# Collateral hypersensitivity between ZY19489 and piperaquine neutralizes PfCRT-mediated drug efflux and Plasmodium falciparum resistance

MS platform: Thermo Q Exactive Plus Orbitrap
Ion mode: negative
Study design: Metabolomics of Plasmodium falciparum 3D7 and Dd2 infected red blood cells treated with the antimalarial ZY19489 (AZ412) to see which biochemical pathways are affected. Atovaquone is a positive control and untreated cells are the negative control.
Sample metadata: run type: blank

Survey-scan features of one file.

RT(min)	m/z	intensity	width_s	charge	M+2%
22.06	834.532	1.8e5	48	-	-
22.06	561.408	1.7e5	6	1	-
22.06	493.401	1.1e5	6	-	-
22.06	758.501	9.6e4	27	1	-
22.06	547.432	8.1e4	7	1	-
22.06	823.765	7.3e4	6	-	-
22.06	605.415	6.7e4	6	-	-
22.06	428.378	6.7e4	5	-	-
22.06	321.245	5.7e4	5	-	-
22.06	654.545	5.1e4	8	-	-
22.06	463.369	4.9e4	6	-	-
22.06	567.387	4.5e4	6	-	-
22.07	528.476	1.7e5	18	1	-
22.07	774.541	1.7e5	42	1	-
22.07	503.425	1.4e5	6	1	-
22.07	625.339	1.3e5	6	1	-
22.07	485.351	7.1e4	7	1	-
22.07	604.419	7.0e4	5	-	-
22.07	591.398	4.7e4	7	-	-
22.08	297.244	1.8e5	6	1	-
22.08	795.522	9.9e4	33	-	-
22.08	630.526	7.8e4	12	-	-
22.09	586.518	5.4e4	8	-	-
22.09	343.298	5.0e4	34	-	-
22.09	492.418	4.6e4	6	-	-
22.10	773.537	3.9e5	44	-	-
22.10	387.324	1.8e5	7	-	-
22.10	783.698	9.0e4	5	1	-
22.10	470.434	6.2e4	7	-	-
22.11	329.192	5.3e4	5	-	-
22.11	285.244	5.0e4	8	-	-
22.12	455.424	2.9e5	7	1	-
22.12	401.304	1.4e5	8	1	-
22.12	517.441	7.7e4	6	-	-
22.13	391.275	4.0e5	6	1	31
22.13	569.511	1.9e5	12	1	-
22.13	395.249	1.8e5	5	1	-
22.13	477.335	6.9e4	7	-	-
22.13	433.321	4.9e4	8	-	-
22.13	502.416	4.5e4	18	-	-
22.15	483.382	4.3e5	7	1	-
22.15	414.288	1.4e5	6	1	-
22.15	589.407	6.3e4	6	-	-
22.16	481.403	2.1e5	14	1	27
22.16	373.309	1.1e5	8	-	-
22.16	365.282	8.1e4	8	-	-
22.16	458.354	5.6e4	6	-	-
22.17	306.245	1.0e5	6	-	-
22.18	269.250	2.8e5	10	1	-
22.18	482.399	2.0e5	7	1	-
22.19	497.398	2.3e5	8	1	-
22.19	444.346	1.7e5	6	1	-
22.19	311.297	1.6e5	15	1	-
22.19	331.268	5.1e4	10	-	-
22.20	466.367	1.6e5	6	1	-
22.20	571.446	1.2e5	6	1	-
22.20	392.319	5.0e4	7	-	-
22.21	582.451	1.1e5	10	-	-
22.22	411.325	3.5e5	8	1	-
22.23	447.346	2.1e5	6	1	-
22.23	299.260	1.4e5	6	1	15
22.24	478.392	1.9e5	7	1	-
22.24	441.408	1.2e5	15	1	-
22.25	380.263	1.2e5	6	1	-
22.25	424.271	9.0e4	6	-	-
22.25	445.359	7.6e4	6	-	-
22.25	423.274	4.5e4	5	-	-
22.26	380.283	1.6e5	9	1	-
22.26	439.276	1.2e5	6	-	-
22.26	435.361	1.1e5	6	1	-
22.27	468.383	5.7e4	17	-	-
22.28	510.419	7.1e4	11	1	-
22.29	289.220	3.7e5	5	1	-
22.29	472.378	1.8e5	9	1	-
22.29	333.228	1.7e5	5	1	-
22.29	309.206	1.5e5	6	1	-
22.29	288.224	9.3e4	6	-	-
22.29	332.231	8.0e4	5	-	-
22.29	376.324	6.4e4	9	-	-
22.30	460.321	1.2e5	6	1	-
22.30	323.191	8.7e4	6	-	-
22.30	510.430	5.3e4	9	-	-
22.31	454.356	3.8e5	6	1	-
22.31	326.272	1.2e5	7	1	-
22.31	552.477	7.5e4	11	1	-
22.32	430.331	1.3e5	8	1	-
22.32	531.457	9.2e4	6	1	-
22.32	321.256	4.6e4	10	-	-
22.33	469.440	4.0e5	6	1	-
22.34	299.203	3.2e5	6	1	-
22.34	361.221	9.0e4	6	-	-
22.34	463.393	5.3e4	9	-	-
22.34	474.357	4.6e4	11	-	-
22.36	447.338	1.9e5	11	1	22
22.36	483.302	5.8e4	6	-	-
22.37	464.340	6.1e4	6	-	-
22.38	371.330	8.3e4	7	-	-
22.39	339.303	1.3e5	9	1	-
22.39	443.313	1.1e5	6	-	-
22.39	430.376	6.4e4	9	-	-
22.40	399.305	2.9e5	5	-	-
22.40	341.282	1.7e5	7	1	-
22.40	398.309	6.4e4	5	-	-
22.40	433.358	4.7e4	7	-	-
22.41	442.316	5.8e4	6	-	-
22.42	579.309	2.3e5	5	1	-
22.42	555.288	1.5e5	6	1	-
22.42	571.446	1.4e5	7	1	-
22.42	649.249	1.4e5	6	1	-
22.42	578.313	1.2e5	5	-	-
22.42	947.576	7.0e4	4	1	-
22.43	387.325	4.0e5	15	1	-
22.43	554.492	1.3e5	7	-	-
22.43	426.325	1.1e5	9	1	-
22.44	327.303	9.5e4	7	-	-
